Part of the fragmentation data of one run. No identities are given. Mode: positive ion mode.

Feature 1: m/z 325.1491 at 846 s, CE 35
mass/charge|norm. int.
145.003|0.387
163.046|1.000
203.065|0.152
271.007|0.176
279.102|0.358
282.082|0.179
283.097|0.274
288.983|0.214
306.307|0.370
307.122|0.604

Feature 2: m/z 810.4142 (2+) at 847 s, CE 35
mass/charge|norm. int.
666.192|0.176
679.843|0.317
680.537|0.490
723.092|0.184
736.396|0.521
737.031|1.000
801.772|0.383
802.503|0.365
1164.443|0.216
1165.462|0.189

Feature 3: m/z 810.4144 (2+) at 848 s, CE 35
mass/charge|norm. int.
665.858|0.153
679.803|0.452
680.513|0.472
723.104|0.141
736.369|1.000
737.106|0.904
788.292|0.233
801.884|0.281
1164.446|0.295
1165.491|0.187

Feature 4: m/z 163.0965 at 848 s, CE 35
mass/charge|norm. int.
89.098|0.174
101.088|0.084
107.111|0.628
116.085|0.063
119.148|0.100
120.102|0.275
121.085|0.099
135.077|0.240
145.056|1.000
146.969|0.048

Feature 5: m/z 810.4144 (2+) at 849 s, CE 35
mass/charge|norm. int.
666.142|0.163
680.148|0.664
681.010|0.153
723.095|0.129
736.348|0.472
737.057|1.000
788.207|0.161
802.088|0.740
1164.474|0.206
1165.459|0.212

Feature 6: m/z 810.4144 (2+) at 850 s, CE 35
mass/charge|norm. int.
666.062|0.155
679.852|0.305
680.548|0.265
723.105|0.101
736.648|1.000
737.598|0.159
788.053|0.168
801.748|0.123
1164.454|0.199
1165.502|0.137

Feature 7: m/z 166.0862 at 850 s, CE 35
mass/charge|norm. int.
115.993|0.129
120.063|0.555
121.100|0.060
131.088|0.027
147.137|0.031
148.987|1.000

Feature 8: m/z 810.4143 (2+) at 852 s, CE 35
mass/charge|norm. int.
666.068|0.277
679.768|0.552
680.472|0.386
736.375|1.000
737.005|0.771
788.560|0.154
801.776|0.591
1065.378|0.150
1164.411|0.351
1165.503|0.195

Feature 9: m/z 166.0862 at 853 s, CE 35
mass/charge|norm. int.
116.033|0.134
120.096|0.492
121.120|0.052
147.041|0.029
148.987|1.000
150.097|0.026

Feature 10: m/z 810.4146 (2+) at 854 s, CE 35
mass/charge|norm. int.
665.832|0.194
679.784|0.591
680.447|0.522
736.320|1.000
736.966|0.994
788.556|0.201
801.832|0.682
1065.433|0.185
1164.424|0.417
1165.468|0.224

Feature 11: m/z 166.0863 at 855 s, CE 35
mass/charge|norm. int.
116.059|0.199
120.088|0.886
121.047|0.086
123.095|0.030
145.927|0.050
147.110|0.079
149.023|1.000

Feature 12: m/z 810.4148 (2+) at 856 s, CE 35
mass/charge|norm. int.
666.026|0.189
679.807|0.413
680.565|0.498
722.635|0.211
736.322|0.933
737.068|1.000
788.064|0.212
801.811|0.247
1164.442|0.325
1165.457|0.153

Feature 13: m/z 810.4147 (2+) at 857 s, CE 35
mass/charge|norm. int.
666.139|0.194
679.832|0.512
680.491|0.529
736.337|1.000
737.043|0.953
787.810|0.155
788.542|0.198
802.008|0.261
1164.429|0.338
1165.409|0.207

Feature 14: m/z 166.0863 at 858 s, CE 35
mass/charge|norm. int.
115.999|0.199
119.016|0.066
120.056|1.000
121.072|0.104
122.939|0.066
145.934|0.131
147.063|0.149
149.024|0.410

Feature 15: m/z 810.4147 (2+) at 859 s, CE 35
mass/charge|norm. int.
666.153|0.268
679.793|0.447
680.521|0.502
722.633|0.210
736.348|1.000
737.104|0.962
788.060|0.283
801.857|0.273
1164.529|0.282
1165.454|0.169

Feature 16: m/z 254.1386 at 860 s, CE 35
mass/charge|norm. int.
149.078|0.112
153.124|0.038
195.055|1.000
196.180|0.093
209.087|0.022
213.013|0.107
230.914|0.024
235.131|0.024
237.144|0.032

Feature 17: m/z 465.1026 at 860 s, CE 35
mass/charge|norm. int.
315.133|0.077
317.099|0.039
327.128|0.169
345.026|0.795
369.104|0.329
399.042|0.158
401.005|0.052
411.162|0.116
429.153|0.325
447.098|1.000

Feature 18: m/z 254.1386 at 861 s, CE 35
mass/charge|norm. int.
149.094|0.133
153.113|0.040
195.033|1.000
196.076|0.102
209.087|0.022
213.007|0.089
230.951|0.023
235.165|0.021
237.163|0.026

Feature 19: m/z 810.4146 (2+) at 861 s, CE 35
mass/charge|norm. int.
666.499|0.089
680.081|0.510
722.647|0.112
736.569|1.000
737.620|0.156
787.856|0.089
788.605|0.094
801.884|0.139
1164.396|0.176
1165.485|0.151

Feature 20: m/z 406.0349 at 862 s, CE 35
mass/charge|norm. int.
365.019|1.000
382.785|0.303

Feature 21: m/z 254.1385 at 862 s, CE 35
mass/charge|norm. int.
149.096|0.117
153.050|0.038
195.035|1.000
196.036|0.094
213.056|0.111
231.011|0.029
235.169|0.023
236.080|0.023
237.190|0.042

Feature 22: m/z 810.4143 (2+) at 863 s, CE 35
mass/charge|norm. int.
679.795|0.259
680.514|0.310
722.599|0.122
736.533|1.000
737.516|0.201
787.836|0.110
801.907|0.147
1164.396|0.179
1165.498|0.116
1221.535|0.094

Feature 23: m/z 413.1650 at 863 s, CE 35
mass/charge|norm. int.
163.098|0.026
289.192|0.021
307.064|0.103
359.276|0.020
377.007|0.275
394.426|0.136
395.081|1.000

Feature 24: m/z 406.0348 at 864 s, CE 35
mass/charge|norm. int.
365.035|1.000
382.259|0.050
382.884|0.233

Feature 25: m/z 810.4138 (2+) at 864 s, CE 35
mass/charge|norm. int.
679.773|0.463
680.594|0.564
722.624|0.226
736.331|0.807
737.056|1.000
788.579|0.185
802.048|0.193
1065.467|0.144
1164.450|0.297
1165.525|0.194

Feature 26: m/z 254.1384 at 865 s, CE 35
mass/charge|norm. int.
149.154|0.140
153.025|0.046
195.049|1.000
196.000|0.104
209.112|0.042
212.966|0.192
219.250|0.043
231.028|0.051
235.156|0.077
237.145|0.100

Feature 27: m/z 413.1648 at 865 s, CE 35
mass/charge|norm. int.
163.004|0.022
289.030|0.021
306.935|0.130
359.155|0.021
377.007|0.240
394.986|1.000

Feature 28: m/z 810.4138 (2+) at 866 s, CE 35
mass/charge|norm. int.
666.122|0.136
680.186|0.496
681.055|0.137
723.163|0.109
736.893|1.000
788.297|0.109
801.784|0.148
802.500|0.353
1164.421|0.118
1165.510|0.195

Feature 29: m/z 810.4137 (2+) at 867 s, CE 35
mass/charge|norm. int.
666.136|0.119
679.827|0.281
680.505|0.309
736.619|1.000
737.589|0.174
788.136|0.149
801.788|0.245
802.490|0.105
1164.462|0.185
1165.451|0.109

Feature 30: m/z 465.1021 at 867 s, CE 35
mass/charge|norm. int.
299.158|0.109
327.055|0.193
345.028|1.000
369.055|0.346
399.049|0.148
401.092|0.233
411.076|0.120
429.032|0.334
447.061|0.938
448.134|0.165

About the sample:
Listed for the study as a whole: Jatropha curcas, blank sample
Instrument: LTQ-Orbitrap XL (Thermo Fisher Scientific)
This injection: organism: Jatropha curcas; isolate: KDRI2022_SE15_JC0001; tissue: fruit; dev stage: stage 1 (female flower-buds)
Dataset: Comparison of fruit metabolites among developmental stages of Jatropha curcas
